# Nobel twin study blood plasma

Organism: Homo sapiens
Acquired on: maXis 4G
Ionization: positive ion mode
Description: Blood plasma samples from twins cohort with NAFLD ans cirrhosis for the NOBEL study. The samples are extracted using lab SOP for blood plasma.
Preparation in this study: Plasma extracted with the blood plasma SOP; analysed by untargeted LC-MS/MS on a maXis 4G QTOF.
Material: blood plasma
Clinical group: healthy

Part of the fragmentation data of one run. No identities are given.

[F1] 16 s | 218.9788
203.0055	19
177.0212	13
173.9695	12
162.0116	66
159.9990	76
159.0190	16
158.9930	24
158.9263	12
150.9453	14
149.9880	11
145.0704	11
144.0703	20
144.0358	13
134.9716	11
132.9604	12
119.9868	14
91.9602	11
90.9560	53
87.9527	12
85.0066	20
82.9272	100
80.9296	24

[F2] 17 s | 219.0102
203.0199	10
186.0451	10
180.9962	15
176.0246	12
173.0398	13
162.0409	79
162.0046	29
161.0040	27
160.0529	12
160.0236	18
159.0325	11
159.0099	17
158.0073	13
150.0045	14
136.0394	15
116.0384	16
98.9114	21
90.9699	100
90.9455	11
85.0211	31
82.9390	68
80.9419	21

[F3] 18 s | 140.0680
140.0681	62
82.9448	20
80.9481	100
79.0210	8

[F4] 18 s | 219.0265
217.0999	20
203.0548	16
201.1192	14
177.1611	9
176.1543	11
174.1184	19
172.0947	12
162.0496	45
160.0325	11
159.0652	19
157.8344	8
144.0994	16
130.0457	19
128.0670	14
98.9176	16
89.8766	24
85.0293	100
82.9444	15

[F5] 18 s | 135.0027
135.0038	100
133.0746	8
119.0150	21
116.0544	8
116.0357	7
115.8847	6
99.9466	6
88.0429	12
87.1002	6
86.0943	6

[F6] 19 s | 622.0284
622.0291	100
558.0174	4
540.0030	12
477.9893	4
475.9935	3
455.9883	4
393.9713	4
351.9596	4
331.9555	4
289.9404	3
269.9407	3
267.9413	3
247.9351	4
245.9337	4
227.9277	3
210.0510	3
203.0525	12
191.0384	3
176.0649	3
149.0190	3
82.9440	3
80.9468	3

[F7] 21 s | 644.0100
644.0106	100
350.9039	3
306.8448	3
282.8359	2
258.8184	3
234.9877	6
233.9715	2
226.0444	13
222.8774	2
218.0732	3
204.0597	3
203.0520	25
194.0159	4
191.0745	4
191.0401	4
177.0271	4
176.0681	8
164.9187	11
149.0201	6
135.0016	6
113.0203	2
80.9464	3

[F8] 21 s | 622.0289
622.0287	100
558.0108	5
540.0031	11
476.0030	4
455.9977	3
393.9700	4
290.9256	3
287.9467	5
285.9535	3
269.9338	4
267.9411	3
248.9166	3
247.9324	4
243.9406	3
228.9090	3
227.9279	3
225.9333	3
210.0540	3
203.0516	10
164.9194	3
149.0160	4
135.0038	7

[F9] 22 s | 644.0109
644.0103	100
617.7668	2
601.9975	2
510.7753	2
499.7664	2
439.9480	2
350.8699	2
347.8867	3
316.7763	2
302.8622	3
289.9306	3
244.9343	2
240.8516	3
226.0389	2
222.8787	3
204.0606	3
203.0536	13
191.0395	5
176.0620	3
164.9211	10
149.0096	2
135.0032	9

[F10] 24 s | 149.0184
149.0181	100
133.0312	46
132.0535	3
131.0899	9
130.8772	2
130.0466	6
128.0211	5
123.8400	5
104.9937	13
104.0522	22
103.0512	3
102.0521	15
96.9892	5
85.0824	4
85.0454	5
85.0276	3
84.9601	4
84.0439	12
80.9483	11

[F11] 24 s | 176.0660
176.0663	100
165.0142	11
159.0728	25
158.0933	19
158.0568	10
150.9518	6
147.0014	3
133.9233	8
130.0996	8
129.0212	7
116.9889	10
116.1365	4
116.0720	37
113.0723	20
104.0858	12
100.9921	11
84.9613	14
83.0226	11

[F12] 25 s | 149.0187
149.0168	100
138.0791	9
134.0366	11
133.0290	22
131.9295	5
130.0780	8
108.0545	7
106.9469	8
104.0527	62
102.0899	12
102.0538	14
84.9587	13
80.9474	26

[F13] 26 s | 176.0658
176.0658	100
159.0753	9
158.0919	6
147.0473	5
147.0291	7
146.9947	6
139.0009	11
133.9303	6
133.0409	4
130.9700	5
130.0999	6
128.0566	3
116.0703	10
116.0573	4
113.0767	6
112.0876	4
112.0750	5
85.0263	4
84.9588	5
84.0803	3

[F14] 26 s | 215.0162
215.0193	100
206.9899	13
201.2535	2
191.0443	5
191.0002	14
189.0844	6
154.1259	8
154.0872	11
149.9390	4
147.0601	6
133.9254	3
132.0990	6
127.0373	7
101.0643	5
90.9756	6
82.9446	9

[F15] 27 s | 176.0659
176.0660	100
166.0617	4
165.0036	6
164.0171	6
160.0746	5
159.0644	5
158.1009	13
158.0413	5
147.0494	3
141.0884	6
141.0684	5
137.0168	6
130.1041	8
130.0451	6
129.0176	6
118.0873	8
116.0697	8
115.0906	8
115.0425	7
111.8617	4

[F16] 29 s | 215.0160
215.0170	100
197.1540	5
196.9473	3
181.0169	4
172.9585	5
172.8924	5
169.9930	5
165.0105	7
154.0842	8
149.9396	5
143.0005	4
140.9078	5
136.9871	5
132.1020	17
131.9295	9
124.0833	4
113.0183	5
86.0958	5
82.9456	7
80.9490	5

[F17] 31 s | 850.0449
850.0463	40
809.0123	26
808.0017	100
699.6400	10
607.8842	14
603.8895	13
355.0615	11
339.9279	13
308.9582	11
276.9613	10
267.9039	10
259.9842	12
236.9569	10
231.0673	13
228.9137	10
227.0787	22
220.0338	10
203.0571	18
176.0664	16
174.0114	10
172.8785	11
169.0588	19

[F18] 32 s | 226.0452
226.0483	100
207.1253	21
205.0029	17
201.0222	9
179.9852	17
169.0386	15
166.0848	12
164.9049	22
155.9765	16
154.9933	9
142.9736	15
142.0394	14
141.0255	13
135.0073	11
133.0967	25
132.1005	44
123.0353	11
116.9916	15
114.0661	17
111.0810	11
96.0053	28
82.9993	16

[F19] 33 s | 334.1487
315.0887	11
310.0901	8
293.1114	12
288.0076	11
256.0209	9
247.0221	9
235.0846	9
230.0003	10
219.9450	8
217.0070	11
215.0268	11
210.0542	11
204.0647	39
203.0525	100
188.0721	32
183.0606	8
176.0647	14
166.0855	14
154.0766	10
154.0432	13
149.0233	15
82.9440	9

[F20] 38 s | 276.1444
276.1463	100
259.9531	13
248.1597	17
242.0053	16
240.9173	15
239.9920	19
237.0357	16
236.1337	14
233.0341	18
230.1381	30
219.9767	26
210.1249	16
194.1122	13
190.9949	20
189.0023	12
173.0409	13
149.0206	32
136.9217	14
132.1063	21
130.0574	17
128.1054	14
84.0431	16

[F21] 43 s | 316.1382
316.1378	100
312.0640	20
299.2921	12
299.1372	12
285.2221	13
273.0015	17
272.1451	13
271.0212	12
238.1155	15
218.9583	15
203.0560	17
200.1468	21
196.0965	21
184.9910	14
159.0895	15
159.0080	20
143.0362	18
137.1304	13
135.0074	18
130.9802	14
120.0852	19
95.9984	18

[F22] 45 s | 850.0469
808.9890	13
808.0030	100
678.1866	6
675.9767	13
655.9731	9
563.9904	7
523.7770	7
454.8422	6
451.9559	8
440.0238	6
431.9461	9
414.9193	6
362.9556	7
299.9357	6
266.0131	7
249.0660	8
207.0141	7
171.9074	6
157.0537	7
147.9911	6
126.9603	6
111.9771	8

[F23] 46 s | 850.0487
850.0524	14
809.0215	21
808.1055	8
808.0029	100
807.8693	10
675.9719	11
586.9940	9
583.9792	8
489.9767	8
422.8065	9
390.9957	8
349.9470	8
340.9174	10
333.1186	9
265.0208	8
249.0642	26
243.0545	9
236.9580	8
232.9186	8
203.0546	22
182.9720	8
107.9664	8

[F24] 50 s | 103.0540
103.0540	100
85.0274	6
84.9596	20
84.0797	8
75.9463	5

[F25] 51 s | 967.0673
924.0135	10
923.0091	15
922.0078	100
889.8681	6
806.8915	8
799.9011	6
769.9482	6
755.3929	7
749.7175	6
697.9620	6
673.4742	7
668.7263	6
656.0582	6
575.9518	6
524.8605	8
446.9153	6
249.9011	8
229.9287	5
204.0525	7
177.1077	8
155.0522	10
129.9383	6

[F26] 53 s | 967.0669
943.9645	8
923.0156	20
922.0206	100
789.9913	10
751.8648	9
725.8740	9
678.5020	10
657.9920	8
640.5998	9
628.7490	9
620.9539	8
577.0097	14
572.0164	7
565.9661	7
525.0267	13
514.9163	8
418.9823	8
319.9493	8
268.9295	9
263.9228	7
245.9362	16
236.9635	7

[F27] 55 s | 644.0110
644.0112	100
606.1238	6
576.8989	12
568.9532	9
527.1943	6
522.7195	5
488.0671	6
469.6916	9
428.0629	8
410.7580	8
384.0451	11
381.7932	9
379.6929	5
355.0063	6
317.9893	8
300.9787	12
294.9087	7
282.7810	8
274.9327	5
254.9841	6
193.1463	7
143.0524	12

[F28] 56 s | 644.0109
644.0126	100
571.9981	5
543.9719	7
476.8806	5
464.0061	6
448.9077	8
446.0098	6
441.9418	7
438.1202	4
433.2306	8
406.0377	7
402.0266	6
353.8095	5
308.9354	6
290.9643	8
227.0796	7
212.8962	10
203.0532	7
202.8647	6

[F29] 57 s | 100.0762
100.0755	100
88.0216	16
83.0867	23
79.0195	17

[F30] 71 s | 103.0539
103.0534	100
95.0508	4
88.0214	6
84.9593	17
84.0822	6
77.0375	5

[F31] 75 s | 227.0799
227.0784	32
209.9301	10
195.1157	6
192.9606	9
187.0039	11
186.9561	8
184.9652	4
178.9857	8
174.9918	4
171.9710	8
167.9990	8
167.0938	28
166.0860	100
165.0280	8
151.1062	14
141.9838	10
129.9902	11
121.0824	16
120.0803	82
93.0688	10

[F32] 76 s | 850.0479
810.1521	12
810.0406	12
809.0051	19
808.1100	9
808.0028	100
807.7745	14
675.9951	11
655.9816	12
550.8446	8
530.1580	9
502.9984	8
498.4933	9
432.9449	12
360.8337	9
354.0443	8
329.9771	9
319.9339	8
318.9694	10
299.9333	8
249.0634	9
227.9639	9
188.8495	8

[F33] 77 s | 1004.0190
944.9926	13
944.8116	7
944.2903	7
943.9913	100
921.9712	11
901.9461	6
800.7775	8
714.7712	7
687.7369	7
615.4189	9
610.1753	5
595.7700	7
572.1298	6
568.3079	6
494.9318	6
491.9803	5
354.9614	6
325.0647	7
306.9054	7
229.9233	5
83.0205	8
80.9480	15

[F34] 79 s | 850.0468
850.0528	22
812.8470	13
809.0248	10
808.0012	100
746.4912	11
696.0310	11
675.9711	17
655.9738	10
646.8704	14
626.3311	14
614.7047	10
607.4661	11
551.8456	10
518.8392	10
510.9793	10
473.9189	10
333.1407	12
304.9203	10
246.9214	11
243.9385	17
227.9172	11
215.9739	11

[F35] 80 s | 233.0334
214.9154	11
209.0313	15
204.9521	13
194.0013	14
188.9872	17
181.0414	31
175.0299	17
166.9850	15
165.0147	14
163.0338	10
162.9680	17
161.9971	13
160.0080	15
155.1096	13
153.0712	12
145.0175	13
143.9951	22
133.9297	10
125.9857	38
102.9692	22
88.9076	12
84.9600	100

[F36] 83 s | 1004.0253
945.9865	11
945.0002	25
944.1204	4
943.9945	100
922.0247	9
755.0065	5
747.8464	5
744.5579	6
737.8093	5
589.0574	5
515.9661	6
513.0162	5
511.4560	7
472.7578	4
385.1610	5
342.9168	4
269.1601	4
258.8245	4
232.0123	4
191.0952	5
159.0281	5
80.9491	5

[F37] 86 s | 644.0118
644.0184	100
552.8974	7
540.7887	6
535.5016	6
532.9567	5
505.8711	10
478.1006	8
448.8035	4
446.9978	5
411.0378	4
387.9665	6
384.7700	4
347.0502	5
334.9914	16
324.0343	9
309.9691	7
302.9954	7
293.1109	10
149.0220	8
135.0019	8

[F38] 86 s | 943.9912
943.9910	100
833.8413	6
815.8158	8
784.7867	4
780.2266	6
770.7922	4
759.9915	10
759.8096	6
695.2277	5
598.8997	4
597.6818	8
528.0534	5
500.7878	4
490.7993	4
462.8170	5
447.9420	5
428.9558	4
412.8285	3
388.9135	4
284.8682	5
242.9248	4
129.0557	4

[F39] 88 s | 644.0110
644.0081	100
616.0468	6
582.1475	6
568.8314	5
560.9471	5
548.7749	10
528.8290	4
504.8549	8
490.9064	10
479.0235	6
450.0637	6
442.0891	12
415.0137	6
411.0927	15
401.7660	10
400.9513	10
374.9382	8
366.8665	7
315.9472	6
314.0150	7
248.9514	7
227.0554	10

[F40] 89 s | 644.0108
644.0099	100
607.0165	5
603.1293	8
594.8110	9
588.0651	9
495.8445	8
486.0388	6
485.2036	10
460.8897	11
425.0857	9
419.0796	7
401.7773	9
362.9016	7
355.0899	7
354.9795	8
345.9914	11
333.9411	8
270.0396	9
254.9619	11
227.0838	8
214.9865	12

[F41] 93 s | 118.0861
118.0865	100
118.0634	29
117.8443	4
117.0522	5

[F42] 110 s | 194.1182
194.1160	100
174.9974	15
173.0025	11
165.9848	8
156.8900	10
151.0578	12
146.9946	13
138.0633	29
137.1040	15
135.0431	15
128.9901	15
120.0458	13
95.0530	13
84.9525	13
78.9970	16

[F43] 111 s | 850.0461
808.0081	100
807.8358	13
707.6238	16
698.4327	14
693.9758	13
690.6546	16
656.0013	13
485.3268	13
471.2327	15
436.0203	17
431.9447	13
321.2198	13
301.9717	16
299.9337	20
268.9307	17
265.0129	14
253.0346	14
202.9728	14
175.9918	27
175.0343	16
157.0825	20
132.9962	14

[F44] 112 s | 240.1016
240.1030	100
217.9823	3
211.9913	5
196.1293	8
193.0598	10
182.9846	5
181.1631	6
179.1699	3
177.9747	7
177.1261	4
171.0028	5
158.9710	6
146.9604	5
141.9559	4
135.0056	4
125.0939	3
123.0426	4
113.9643	5
113.0458	8
85.0999	6
85.0294	7

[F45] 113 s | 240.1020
212.9494	40
200.0204	34
198.9837	28
198.9477	38
197.0336	42
195.1347	51
195.0966	28
185.9745	43
183.0913	16
176.9801	34
175.0742	42
159.9685	100
156.9710	30
152.0587	29
148.9478	32
141.9596	49
137.0366	35
136.9052	65
114.9830	20
113.9647	30
97.1030	51
93.0193	47

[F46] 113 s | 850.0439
850.0432	40
807.9959	100
788.1915	14
689.9833	11
671.9055	11
558.7399	12
516.4713	11
501.1819	12
470.0270	14
462.0216	10
443.4388	20
412.9376	11
278.9828	13
248.9127	23
247.9344	10
243.9439	10
227.9201	11
205.0915	12
204.8560	13
175.9849	11
166.9535	15
152.9522	12

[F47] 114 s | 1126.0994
944.9904	6
943.9745	4
923.0161	5
922.0089	18
863.5573	4
677.9766	7
453.9443	3
403.8351	3
321.9293	4
223.9869	3
207.0602	7
206.1019	11
205.0958	79
203.0515	4
190.0711	5
189.0718	15
188.0704	100
159.0885	9
157.0819	4
146.0600	9
142.0635	3

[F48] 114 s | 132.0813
132.0791	100
115.9618	7
113.9605	24
106.0642	10
97.9934	10
95.0160	11
86.0984	52
85.9913	6

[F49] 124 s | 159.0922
159.0902	100
157.0800	5
143.0070	5
141.9561	13
141.1002	4
132.0802	35
131.0525	8
130.0646	11
118.0633	6
117.9372	5
117.0606	14
113.9632	15
113.1159	5
113.0487	6
112.1104	11
108.9558	7
99.9460	3
99.0831	3
98.9840	6
97.9660	5
95.9760	7
88.9837	8

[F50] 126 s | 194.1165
194.1169	100
188.9207	6
183.0058	10
175.0316	12
167.0143	8
153.0412	6
149.0699	9
146.9935	10
137.0597	12
136.0605	8
135.0438	8
134.0651	6
133.0839	18
127.0537	8
109.9471	6
107.0469	9
97.9915	13
94.0671	8
79.1053	8

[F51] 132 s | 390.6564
390.6531	48
389.1406	37
389.0821	19
373.1255	17
349.9341	15
296.0009	15
280.9989	13
259.0169	15
257.9431	14
233.9982	14
233.0517	14
224.9450	18
209.1234	17
205.0999	18
203.0355	15
199.0099	14
188.0619	32
185.1286	100
144.0760	15
143.1138	17
126.0879	31
110.0733	22

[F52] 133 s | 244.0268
242.2766	8
223.0307	8
202.0356	10
196.9271	8
193.1413	25
188.0699	72
183.1604	11
183.1064	14
170.0731	8
159.9677	19
146.0593	100
143.0825	11
141.9567	13
118.0674	21
114.0669	13
113.9632	10
112.9915	9
112.9701	9
98.9738	31
86.0949	13
85.0277	24
84.9601	11

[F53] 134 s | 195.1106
195.1125	100
179.0962	10
174.0532	10
169.0428	3
155.0282	5
148.0321	8
144.0683	4
142.9234	5
138.9812	10
135.0460	12
128.8960	7
111.9691	11
111.0773	7
100.9943	8
83.0486	6
83.0106	5

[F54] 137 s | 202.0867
184.0724	100
180.9795	16
178.9915	19
175.9919	18
169.0808	19
168.0666	23
166.9739	15
156.0799	32
156.0650	22
144.0454	15
144.0041	16
141.9615	26
134.9844	16
130.9661	14
129.0483	20
128.0440	14
120.9827	13
118.9377	20
113.9640	18
105.0340	18
101.0458	15
90.9480	35

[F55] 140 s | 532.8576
519.4872	47
511.6992	49
480.4316	40
409.9447	34
398.1744	42
386.0927	37
378.9370	34
378.1335	34
368.0554	46
322.9579	33
306.0975	41
246.0868	45
245.0785	89
217.0838	88
209.0780	38
199.0744	48
197.1046	55
179.0941	37
173.0951	45
110.0727	100
102.0547	39
83.0591	33

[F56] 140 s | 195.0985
195.0950	100
177.0572	9
173.0223	21
171.9634	14
170.9492	11
169.1351	13
160.0313	11
153.0583	12
146.9962	7
137.9648	11
136.9374	15
135.0437	55
120.9796	15
107.0459	16

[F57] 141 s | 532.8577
530.5032	28
529.2375	26
529.0440	30
525.6484	40
498.2522	24
446.1337	24
417.1710	25
408.7345	28
406.2234	25
401.9418	30
344.0977	31
326.8577	28
324.1297	31
274.1042	25
269.1217	34
247.0757	25
245.0804	59
244.9869	25
231.1539	26
217.0817	100
199.1102	29
110.0720	82

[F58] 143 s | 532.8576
532.8556	49
530.9203	21
529.2441	52
519.0141	28
513.8424	27
379.1739	29
292.0933	25
245.0774	50
217.0809	100
200.1374	25
199.1172	28
192.0748	23
173.1000	28
168.0645	21
161.0810	23
155.0840	26
146.0683	25
126.0504	20
117.0642	21
110.0745	63
101.0637	22
84.0433	50

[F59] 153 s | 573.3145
573.3085	100
539.2901	17
512.2548	10
488.0354	14
476.4295	9
468.0342	13
460.1378	10
453.2375	9
450.7604	9
419.0585	10
417.2146	17
319.1113	9
288.1080	10
284.9863	15
205.0762	9
203.0851	17
166.1374	10
159.0749	9
142.0658	10
133.1006	10
110.0718	16
86.0975	10

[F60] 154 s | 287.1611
254.1605	49
246.1586	3
237.1353	11
223.1062	6
209.1408	6
196.1153	7
195.1125	39
194.1294	6
193.1461	5
169.1097	4
167.1167	5
166.0849	27
162.1143	8
140.0823	7
127.0859	5
126.0584	5
124.0886	6
121.0838	6
120.0801	100
114.0863	4
112.0880	9
103.0524	4

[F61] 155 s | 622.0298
622.0291	100
558.0125	5
541.0256	2
540.0068	11
477.9847	4
455.9860	2
395.9756	2
393.9678	4
349.6832	2
290.9211	2
289.9412	3
285.9558	2
269.9355	2
267.9364	2
246.9236	3
245.9375	4
228.9117	2
227.9245	2
225.9274	2
206.9715	2
186.9599	2
167.9374	2

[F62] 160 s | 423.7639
423.7625	100
382.9428	10
375.2528	11
370.2577	9
368.0997	11
342.7986	10
334.9819	11
317.1970	9
297.1877	12
275.0783	11
272.0073	11
252.1118	10
245.0848	12
232.9888	11
200.1076	10
200.0510	9
195.0874	10
178.0606	12
130.9955	9
129.1054	10
125.0472	10
115.9617	10

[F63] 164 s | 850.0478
850.0444	21
846.1250	10
825.5787	15
809.0123	25
807.9952	100
747.4611	14
747.0216	11
693.9954	11
675.9826	14
583.9807	10
567.0757	13
493.8893	10
459.4116	12
427.6743	12
335.1422	12
301.0681	20
280.0977	10
245.9387	17
211.0089	12
204.1200	13
196.0568	11
169.0962	13
